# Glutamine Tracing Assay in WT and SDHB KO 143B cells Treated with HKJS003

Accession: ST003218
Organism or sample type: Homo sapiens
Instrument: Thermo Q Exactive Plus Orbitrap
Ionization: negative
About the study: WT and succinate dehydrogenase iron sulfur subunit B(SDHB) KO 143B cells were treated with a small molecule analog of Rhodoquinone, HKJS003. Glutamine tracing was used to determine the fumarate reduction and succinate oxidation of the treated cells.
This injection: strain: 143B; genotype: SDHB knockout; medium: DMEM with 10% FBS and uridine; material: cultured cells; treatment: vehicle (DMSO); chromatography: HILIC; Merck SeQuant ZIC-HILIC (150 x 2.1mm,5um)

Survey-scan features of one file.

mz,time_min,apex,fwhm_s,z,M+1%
210.931,7.44,1.6e6,10,-,-
164.839,7.44,1.5e6,25,-,-
162.842,7.44,1.5e6,25,-,-
166.835,7.44,6.3e5,25,-,-
167.833,7.44,5.9e5,27,-,-
164.038,7.44,5.8e5,16,-,-
136.051,7.44,5.3e5,9,-,-
172.957,7.44,4.7e5,25,-,-
286.912,7.44,1.2e6,22,-,-
288.909,7.44,5.3e5,22,-,-
245.043,7.46,6.8e6,9,1,7
89.023,7.48,3.7e6,32,-,-
157.036,7.48,2.9e6,13,1,5
289.070,7.49,7.2e5,12,1,12
312.909,7.51,8.9e5,21,1,21
330.919,7.51,7.0e5,21,1,26
258.921,7.51,6.5e5,19,-,-
285.046,7.53,2.3e6,14,1,5
181.071,7.53,2.1e6,16,1,7
134.048,7.53,7.7e5,12,-,-
96.969,7.56,7.1e6,13,-,-
92.927,7.56,3.0e6,22,-,-
418.113,7.56,6.1e5,13,-,-
207.068,7.56,4.6e5,14,-,-
284.049,7.56,5.7e5,13,-,-
217.048,7.58,9.2e6,14,1,7
89.023,7.58,4.8e6,6,-,-
96.969,7.63,7.3e6,6,1,1
198.954,7.63,1.2e6,19,-,-
165.040,7.63,9.2e5,16,-,-
246.057,7.63,5.9e5,20,-,-
93.008,7.65,4.9e5,22,-,-
128.034,7.68,2.7e6,13,-,-
134.048,7.68,1.2e6,9,-,-
91.029,7.68,4.5e5,7,-,-
130.888,7.70,2.5e6,19,-,-
94.924,7.70,2.3e6,23,-,-
128.891,7.70,2.1e6,19,-,-
132.885,7.70,9.5e5,19,1,11
290.089,7.70,5.6e5,12,1,21
96.969,7.73,8.7e6,7,-,-
232.925,7.73,1.2e6,22,-,-
112.984,7.73,5.6e5,24,-,-
287.142,7.73,4.7e5,12,-,-
319.007,7.73,1.4e6,7,1,17
280.104,7.73,7.9e5,9,1,11
361.008,7.73,5.5e5,6,1,13
128.034,7.75,3.8e6,7,-,-
98.966,7.75,3.3e6,25,-,-
134.048,7.75,2.2e6,9,-,-
283.030,7.75,1.4e6,7,1,4
117.018,7.75,4.3e5,20,-,-
308.099,7.75,3.1e6,6,1,11
275.054,7.75,1.5e6,9,1,10
215.032,7.77,8.5e7,9,1,7
91.029,7.77,4.7e5,4,-,-
87.007,7.77,4.7e5,39,-,-
83.024,7.82,1.3e6,7,-,-
131.035,7.82,6.8e5,7,-,-
136.051,7.82,6.7e5,23,-,-
197.807,7.82,5.5e5,7,-,-
195.810,7.82,4.6e5,9,-,-
119.053,7.85,1.1e6,7,-,-
176.009,7.87,6.7e5,10,-,-
347.075,7.87,5.4e5,10,1,15
259.091,7.90,1.4e6,6,1,10
306.100,7.90,9.3e5,11,1,12
664.119,7.90,5.2e5,11,1,25
118.050,7.92,3.3e7,11,-,-
74.023,7.92,1.8e6,13,-,-
242.052,7.92,9.0e5,13,-,-
298.115,7.94,9.3e6,10,1,11
89.023,7.94,5.9e6,21,-,-
195.050,7.94,3.6e6,13,1,7
131.035,7.94,7.5e5,6,-,-
375.154,7.95,6.0e5,9,1,13
113.023,7.96,1.2e6,11,-,-
136.051,7.99,4.9e5,4,-,-
131.035,8.01,7.9e5,7,-,-
366.109,8.02,2.1e6,23,-,-
154.061,8.04,9.9e6,13,1,7
367.105,8.04,8.3e6,23,1,13
130.050,8.04,1.1e6,11,-,-
130.061,8.04,6.4e5,10,-,-
179.055,8.06,1.7e6,23,-,-
292.073,8.06,1.4e6,13,-,-
78.958,8.06,1.3e6,9,-,-
71.013,8.06,9.5e5,26,-,-
119.034,8.06,5.0e5,30,-,-
294.070,8.06,4.8e5,11,1,11
387.165,8.06,4.5e5,10,1,18
152.995,8.06,4.2e5,13,-,-
256.096,8.06,4.7e6,11,1,9
226.048,8.06,1.0e6,11,1,7
428.109,8.06,7.2e5,8,1,12
171.006,8.08,2.0e7,13,1,3
318.096,8.08,1.1e7,11,1,9
242.080,8.08,4.1e6,12,1,7
197.021,8.08,3.8e6,13,1,6
302.101,8.08,3.4e6,11,1,11
328.117,8.09,7.1e5,11,-,-
113.023,8.11,1.5e6,13,1,6
126.002,8.11,5.0e5,4,-,-
88.039,8.13,5.7e6,11,1,4
89.036,8.13,2.1e6,13,-,-
143.107,8.13,6.5e5,78,-,-
143.034,8.13,4.1e5,26,-,-
332.136,8.15,6.1e6,11,1,7
94.979,8.15,4.7e6,113,-,-
116.071,8.15,1.7e6,34,1,7
101.023,8.15,1.1e6,35,-,-
161.045,8.15,8.9e5,38,-,-
231.098,8.15,8.6e5,11,-,-
131.083,8.15,4.8e5,50,-,-
75.007,8.15,4.6e5,55,-,-
409.176,8.16,2.8e6,7,1,10
130.086,8.18,2.6e6,194,-,-
381.111,8.18,1.5e6,7,1,11
314.126,8.18,1.4e6,10,1,7
76.969,8.18,7.8e5,40,-,-
136.050,8.18,5.5e5,6,-,-
80.964,8.18,5.4e5,33,-,-
132.045,8.18,5.1e5,7,-,-
93.033,8.18,5.1e5,72,-,-
85.028,8.18,4.9e5,27,-,-
116.050,8.20,6.0e5,6,-,-
346.056,8.20,4.5e5,10,1,8
106.040,8.22,8.8e6,8,-,-
132.056,8.22,2.2e6,8,-,-
152.065,8.22,1.8e6,8,-,-
439.141,8.22,9.6e5,8,1,12
131.035,8.22,8.2e5,7,-,-
120.056,8.22,5.9e5,21,-,-
224.081,8.23,6.3e5,11,-,-
465.137,8.23,4.5e5,7,1,13
79.956,8.25,1.6e6,8,-,-
218.067,8.25,6.8e5,11,-,-
152.063,8.25,6.4e5,16,-,-
152.052,8.25,5.5e5,7,-,-
436.113,8.25,5.1e5,13,1,17
124.006,8.27,8.9e7,14,1,0
145.061,8.27,1.1e7,14,1,6
151.075,8.27,3.8e6,16,-,-
125.010,8.27,2.2e6,14,-,-
174.054,8.27,1.1e6,20,-,-
223.083,8.27,9.1e5,10,-,-
168.042,8.27,7.5e5,13,-,-
125.006,8.27,7.3e5,14,-,-
249.022,8.28,1.1e6,10,-,-
152.072,8.30,3.0e8,14,1,0
134.061,8.30,1.9e7,14,-,-
151.069,8.30,1.3e7,14,-,-
107.078,8.30,1.4e6,13,-,-
132.045,8.30,1.1e6,13,-,-
305.153,8.30,1.0e6,10,-,-
150.065,8.30,9.7e5,14,-,-
133.058,8.30,8.5e5,11,-,-
127.050,8.30,8.3e5,14,-,-
271.004,8.30,7.4e5,16,-,-
87.039,8.30,6.8e5,14,-,-
89.055,8.30,4.7e5,13,-,-
327.135,8.32,1.3e6,20,-,-
88.039,8.32,1.1e6,7,-,-
121.040,8.32,9.2e5,13,-,-
116.050,8.32,8.1e5,10,-,-
124.011,8.32,5.4e5,11,-,-
108.011,8.32,4.9e5,11,-,-
540.055,8.32,3.4e6,13,1,19
134.048,8.34,1.8e7,16,1,1
662.103,8.34,3.6e6,12,1,26
152.131,8.34,4.9e5,14,-,-
116.071,8.37,1.5e6,116,-,-
133.045,8.37,9.7e5,11,-,-
231.062,8.39,3.0e6,11,1,10
192.069,8.39,1.6e6,13,-,-
152.079,8.39,1.1e6,11,-,-
299.070,8.39,7.2e5,17,-,-
302.100,8.39,4.9e5,11,1,14
136.055,8.39,4.3e5,10,-,-
193.073,8.41,3.3e7,13,1,2
194.070,8.41,2.5e7,13,1,3
192.063,8.41,4.1e6,13,1,24
148.079,8.41,9.9e5,13,-,-
129.031,8.41,7.0e5,18,-,-
170.045,8.41,6.7e5,13,-,-
188.056,8.44,2.5e7,13,1,11
189.053,8.44,9.5e6,13,1,14
191.066,8.44,5.7e6,13,-,-
144.066,8.44,9.3e5,13,1,11
149.076,8.44,7.1e5,13,-,-
176.059,8.44,5.9e5,11,-,-
175.062,8.46,1.2e6,14,-,-
431.092,8.46,4.4e5,9,-,-
151.062,8.51,2.3e6,6,-,-
136.050,8.51,8.2e5,13,-,-
120.056,8.51,8.1e5,13,-,-
115.039,8.51,6.8e5,81,-,-
107.024,8.51,5.8e5,17,-,-
261.073,8.53,1.4e6,12,1,10
80.964,8.53,5.0e5,30,-,-
109.040,8.55,2.3e6,6,-,-
83.024,8.55,1.8e6,14,-,-
74.023,8.55,1.5e6,6,-,-
122.035,8.55,1.1e6,13,-,-
92.024,8.55,8.4e5,17,-,-
106.040,8.58,9.6e6,16,-,-
145.051,8.58,1.9e6,16,-,-
131.035,8.58,1.2e6,16,-,-
91.029,8.58,1.1e6,20,-,-
163.062,8.58,8.5e5,16,-,-
159.067,8.58,7.1e5,17,-,-
147.067,8.58,5.7e5,16,-,-
108.019,8.58,4.6e5,16,-,-
148.045,8.58,4.5e5,4,-,-
90.008,8.58,4.5e5,16,-,-
172.062,8.58,4.4e5,16,-,-
162.066,8.58,4.1e5,17,-,-
107.065,8.60,2.7e6,6,-,-
151.055,8.60,1.0e6,4,-,-
310.091,8.61,1.1e6,14,-,-
306.077,8.63,4.1e7,13,1,7
311.094,8.63,3.4e7,13,-,-
310.084,8.63,3.8e6,12,-,-
313.087,8.63,2.1e6,12,1,17
130.050,8.63,1.3e6,6,-,-
132.041,8.63,9.7e5,6,-,-
272.089,8.63,6.8e5,13,1,12
312.090,8.63,2.3e7,13,1,2
277.106,8.63,4.8e5,12,1,6
309.087,8.65,5.7e6,13,-,-
104.034,8.65,4.1e6,9,-,-
88.039,8.65,1.3e6,18,-,-
307.074,8.65,9.0e6,13,-,-
152.071,8.67,5.2e6,4,-,-
105.065,8.67,2.4e6,6,-,-
106.062,8.67,1.5e6,6,-,-
105.059,8.67,4.7e5,7,-,-
75.020,8.67,4.6e5,14,-,-
78.958,8.67,4.1e5,7,-,-
150.058,8.70,4.9e6,7,-,-
134.057,8.70,4.8e5,7,-,-
74.023,8.72,5.6e6,11,1,2
130.050,8.72,2.5e6,6,1,16
132.041,8.72,2.0e6,6,-,-
180.054,8.72,4.4e5,11,-,-
151.062,8.74,1.1e8,13,1,1
152.059,8.74,8.6e7,13,-,-
146.045,8.74,3.5e7,13,1,16
147.042,8.74,2.5e7,13,1,16
149.055,8.74,2.2e7,13,-,-
150.052,8.74,1.6e7,13,-,-
133.051,8.74,1.5e7,13,-,-
106.068,8.74,1.1e7,14,-,-
107.065,8.74,8.6e6,11,-,-
214.048,8.74,7.7e6,11,1,5
128.034,8.74,6.1e6,16,1,13
102.055,8.74,3.4e6,13,-,-
129.031,8.74,3.2e6,11,1,16
89.023,8.74,2.7e6,10,-,-
103.052,8.74,2.5e6,11,-,-
105.065,8.74,2.3e6,7,-,-
106.062,8.74,1.7e6,6,-,-
104.062,8.74,7.9e5,11,-,-
105.031,8.74,6.5e5,14,-,-
103.058,8.74,6.0e5,11,-,-
174.040,8.77,4.7e7,13,1,8
178.053,8.77,1.6e7,11,1,5
175.037,8.77,1.2e7,13,1,11
179.050,8.77,1.1e7,11,-,-
177.050,8.77,3.0e6,14,-,-
178.048,8.77,2.1e6,13,-,-
114.019,8.77,8.5e5,14,-,-
132.048,8.77,7.9e5,14,-,-
181.057,8.77,6.8e5,14,-,-
154.063,8.77,6.7e5,10,-,-
105.059,8.77,4.3e5,7,-,-
131.044,8.79,2.9e6,11,-,-
95.960,8.79,4.4e5,4,-,-
156.029,8.79,4.2e5,14,-,-
334.129,8.80,7.3e5,7,-,-
136.036,8.81,1.1e6,6,-,-
91.049,8.81,1.0e6,7,-,-
335.126,8.81,5.5e5,7,1,5
96.968,8.84,1.6e7,7,-,-
106.040,8.84,8.4e6,8,1,6
78.958,8.84,8.1e6,7,-,-
109.040,8.84,1.9e6,4,-,-
122.035,8.84,8.9e5,27,-,-
136.050,8.84,5.7e5,11,-,-
131.081,8.86,2.7e6,13,1,5
95.961,8.86,1.3e6,6,1,11
218.035,8.86,6.0e5,13,-,-
182.058,8.89,1.3e7,14,1,5
244.059,8.89,9.3e6,12,1,6
168.042,8.89,5.6e6,14,1,4
228.064,8.89,4.6e6,13,1,7
89.023,8.89,2.6e6,16,-,-
174.088,8.89,2.4e6,11,1,8
122.984,8.89,1.7e6,14,-,-
152.011,8.89,1.2e6,14,-,-
160.061,8.89,5.8e5,11,-,-
280.036,8.89,1.1e6,10,1,7
300.049,8.89,5.8e5,17,-,-
136.043,8.91,1.4e7,11,-,-
132.029,8.91,1.3e7,11,1,12
137.040,8.91,1.1e7,11,-,-
133.026,8.91,8.7e6,11,1,13
134.036,8.91,3.8e6,13,-,-
88.039,8.91,2.0e6,17,-,-
91.049,8.91,1.8e6,9,-,-
92.046,8.91,1.4e6,11,-,-
89.036,8.91,1.2e6,13,-,-
115.003,8.91,5.0e5,17,1,13
135.039,8.93,2.8e6,11,-,-
136.037,8.93,2.0e6,10,-,-
119.016,8.93,5.5e5,13,-,-
152.046,8.96,9.3e5,4,-,-
78.958,8.98,7.0e6,9,-,-
80.964,8.98,5.7e5,17,-,-
157.122,9.00,2.3e6,68,-,-
171.006,9.00,1.3e6,10,-,-
93.033,9.00,4.6e5,6,-,-
106.040,9.03,9.1e6,16,-,-
91.029,9.03,9.9e5,16,-,-
136.050,9.03,8.1e5,6,-,-
112.039,9.03,6.2e5,34,-,-
98.023,9.03,5.0e5,14,-,-
172.062,9.03,4.4e5,9,-,-
426.023,9.06,6.3e5,11,-,-
117.018,9.07,1.5e6,7,-,-
136.051,9.10,5.0e5,9,-,-
121.032,9.12,3.8e6,11,-,-
78.958,9.12,3.4e6,13,-,-
210.028,9.12,2.4e6,11,1,4
147.029,9.12,1.5e6,14,1,18
150.039,9.12,9.4e5,14,-,-
119.025,9.12,6.9e5,11,-,-
303.536,9.12,4.4e5,11,1,13
606.075,9.15,9.9e7,14,1,28
611.079,9.15,5.4e5,13,-,-
302.534,9.17,6.6e6,13,2,19
402.995,9.19,1.3e6,9,1,11
614.137,9.19,4.2e5,11,-,-
606.115,9.20,6.2e5,14,1,28
89.023,9.22,2.4e6,27,-,-
157.122,9.22,2.4e6,19,-,-
202.072,9.22,1.8e6,22,1,9
112.050,9.22,8.5e5,20,-,-
74.023,9.22,4.6e5,19,-,-
136.051,9.24,8.2e5,9,-,-
80.964,9.24,6.4e5,22,-,-
168.990,9.27,2.3e6,13,1,5
338.989,9.27,1.6e6,10,1,7
628.057,9.29,7.0e5,18,1,23
268.916,9.31,6.9e5,10,-,-
150.030,9.36,8.9e6,12,-,-
105.037,9.36,4.6e6,12,-,-
145.013,9.36,2.6e6,12,1,16
148.023,9.36,1.7e6,9,-,-
101.023,9.36,1.6e6,13,1,15
104.033,9.36,8.7e5,12,-,-
275.125,9.41,2.1e6,9,1,14
280.142,9.41,6.3e5,10,1,5
116.927,9.43,1.3e6,13,-,-
194.905,9.46,1.0e6,10,-,-
135.020,9.48,1.9e6,4,-,-
229.012,9.49,1.7e6,17,-,-
96.968,9.51,1.0e7,4,-,-
78.958,9.51,4.4e6,4,-,-
136.023,9.51,2.5e6,6,-,-
136.051,9.51,6.7e5,12,-,-
326.989,9.53,4.5e5,6,1,4
78.958,9.55,1.9e7,6,-,-
334.880,9.56,7.3e5,24,-,-
106.040,9.58,1.1e7,27,-,-
135.020,9.58,9.7e6,7,-,-
109.040,9.58,2.9e6,20,-,-
83.024,9.58,2.1e6,19,-,-
131.035,9.58,1.4e6,20,-,-
117.009,9.58,1.2e6,6,-,-
157.051,9.58,1.1e6,20,-,-
118.040,9.58,9.7e5,17,-,-
136.051,9.58,9.6e5,4,-,-
110.035,9.58,5.6e5,16,-,-
93.008,9.58,5.1e5,13,-,-
172.062,9.58,4.9e5,20,-,-
292.924,9.60,1.8e6,19,-,-
92.033,9.60,7.5e5,7,-,-
96.968,9.63,5.8e7,13,1,0
78.958,9.63,2.6e7,4,-,-
194.946,9.63,1.5e7,17,-,-
176.935,9.63,1.1e7,14,-,-
259.023,9.63,2.6e6,19,-,-
89.023,9.63,2.6e6,171,-,-
333.060,9.63,2.0e6,14,1,10
512.823,9.63,9.7e5,16,1,6
158.924,9.63,7.5e5,17,-,-
80.964,9.63,6.7e5,32,-,-
216.928,9.63,5.9e5,26,-,-
414.846,9.63,1.8e6,13,1,5
